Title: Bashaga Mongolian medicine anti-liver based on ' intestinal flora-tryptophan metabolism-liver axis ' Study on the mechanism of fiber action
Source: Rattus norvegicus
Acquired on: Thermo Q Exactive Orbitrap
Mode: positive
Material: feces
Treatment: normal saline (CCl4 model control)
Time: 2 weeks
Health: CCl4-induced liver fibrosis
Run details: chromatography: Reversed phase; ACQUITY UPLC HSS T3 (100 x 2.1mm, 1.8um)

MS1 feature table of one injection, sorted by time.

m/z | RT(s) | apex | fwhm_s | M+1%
651.2413 | 256 | 1.3e6 | 9 | 35
299.1279 | 256 | 1.3e6 | 9 | -
337.2376 | 256 | 1.2e6 | 56 | 22
359.1491 | 256 | 1.1e6 | 11 | -
471.3109 | 256 | 1.0e6 | 15 | 34
257.2266 | 256 | 9.0e5 | 11 | -
315.2322 | 256 | 8.0e5 | 17 | -
416.2466 | 256 | 7.1e5 | 26 | -
646.2859 | 256 | 7.0e5 | 9 | -
425.3053 | 256 | 6.8e5 | 19 | 29
267.1594 | 256 | 6.5e5 | 11 | -
329.1385 | 256 | 6.1e5 | 9 | -
337.2527 | 256 | 5.1e5 | 11 | -
329.2115 | 256 | 5.0e5 | 11 | -
441.3005 | 256 | 4.9e5 | 17 | -
453.3001 | 256 | 3.9e5 | 24 | -
289.2163 | 256 | 3.7e5 | 19 | -
299.2008 | 256 | 3.3e5 | 73 | -
486.3283 | 256 | 3.2e5 | 13 | -
470.2757 | 256 | 2.5e5 | 22 | -
133.0650 | 256 | 2.5e5 | 19 | -
491.3366 | 256 | 2.5e5 | 48 | -
379.2118 | 256 | 2.3e5 | 15 | -
429.1183 | 258 | 1.8e6 | 9 | -
347.2219 | 258 | 1.8e6 | 9 | -
437.3019 | 258 | 1.7e6 | 11 | 28
431.3159 | 258 | 9.4e5 | 41 | 28
260.2587 | 258 | 8.6e5 | 11 | -
443.3162 | 258 | 8.6e5 | 19 | 33
635.2101 | 258 | 7.5e5 | 9 | -
489.3211 | 258 | 7.4e5 | 28 | 31
469.1111 | 258 | 6.4e5 | 9 | -
442.2804 | 258 | 5.7e5 | 15 | -
365.2326 | 258 | 4.7e5 | 13 | -
111.5221 | 258 | 3.4e5 | 11 | -
378.3215 | 258 | 3.0e5 | 9 | -
503.3369 | 258 | 2.9e5 | 58 | -
396.2949 | 258 | 2.8e5 | 11 | -
383.2583 | 258 | 1.7e5 | 37 | -
345.2064 | 258 | 1.6e5 | 19 | -
407.2796 | 260 | 1.7e6 | 11 | 24
943.5261 | 260 | 1.3e6 | 9 | 51
250.1122 | 260 | 1.3e6 | 9 | -
209.0811 | 260 | 1.0e6 | 11 | -
411.3262 | 260 | 7.1e5 | 11 | -
427.2673 | 260 | 6.5e5 | 9 | -
144.1385 | 260 | 6.1e5 | 9 | -
458.3348 | 260 | 5.1e5 | 15 | -
496.3099 | 260 | 4.6e5 | 9 | -
459.3109 | 260 | 4.6e5 | 69 | -
427.3544 | 260 | 3.9e5 | 6 | -
505.3156 | 260 | 2.7e5 | 32 | -
180.9900 | 260 | 2.0e5 | 74 | -
151.0756 | 262 | 1.5e6 | 9 | -
441.3369 | 262 | 1.2e6 | 24 | 33
247.1331 | 262 | 9.9e5 | 6 | -
459.3477 | 262 | 6.6e5 | 24 | -
253.2164 | 262 | 3.8e5 | 9 | -
619.3126 | 262 | 3.7e5 | 11 | -
403.2842 | 262 | 3.1e5 | 24 | -
149.1327 | 265 | 2.3e6 | 11 | -
326.1052 | 265 | 1.4e6 | 9 | -
227.1644 | 265 | 1.2e6 | 7 | -
110.5222 | 265 | 7.5e5 | 19 | -
673.2903 | 265 | 5.3e5 | 9 | -
621.2309 | 265 | 4.6e5 | 15 | -
136.0218 | 265 | 4.1e5 | 17 | -
243.1381 | 265 | 4.0e5 | 13 | -
222.1126 | 265 | 3.1e5 | 13 | -
347.2583 | 267 | 2.1e6 | 13 | 22
358.1685 | 267 | 2.1e6 | 6 | 16
315.2533 | 267 | 1.5e6 | 11 | -
316.2849 | 267 | 1.3e6 | 9 | -
255.2110 | 267 | 1.1e6 | 11 | -
411.3584 | 267 | 9.9e5 | 9 | -
333.2637 | 267 | 9.1e5 | 11 | -
469.3319 | 267 | 8.3e5 | 13 | -
119.0860 | 267 | 7.4e5 | 11 | -
383.2773 | 267 | 5.4e5 | 15 | -
311.2369 | 267 | 5.2e5 | 13 | -
451.3209 | 267 | 4.8e5 | 9 | -
425.2746 | 267 | 4.8e5 | 9 | -
303.1707 | 267 | 4.4e5 | 11 | -
455.2781 | 267 | 4.2e5 | 33 | -
213.1487 | 267 | 3.9e5 | 30 | -
231.1593 | 267 | 3.4e5 | 11 | -
341.1414 | 267 | 3.2e5 | 11 | -
261.2215 | 267 | 2.8e5 | 17 | -
317.2480 | 267 | 2.5e5 | 22 | -
244.2637 | 269 | 1.4e6 | 9 | -
355.2956 | 269 | 1.4e6 | 11 | -
259.0967 | 269 | 1.1e6 | 9 | -
272.2585 | 269 | 1.0e6 | 9 | -
373.3063 | 269 | 8.8e5 | 11 | -
307.2634 | 269 | 5.5e5 | 22 | -
464.3205 | 269 | 5.5e5 | 11 | -
289.2528 | 269 | 5.2e5 | 11 | -
311.2946 | 269 | 2.6e5 | 11 | -
283.1907 | 269 | 2.2e5 | 9 | -
237.1852 | 269 | 2.2e5 | 22 | -
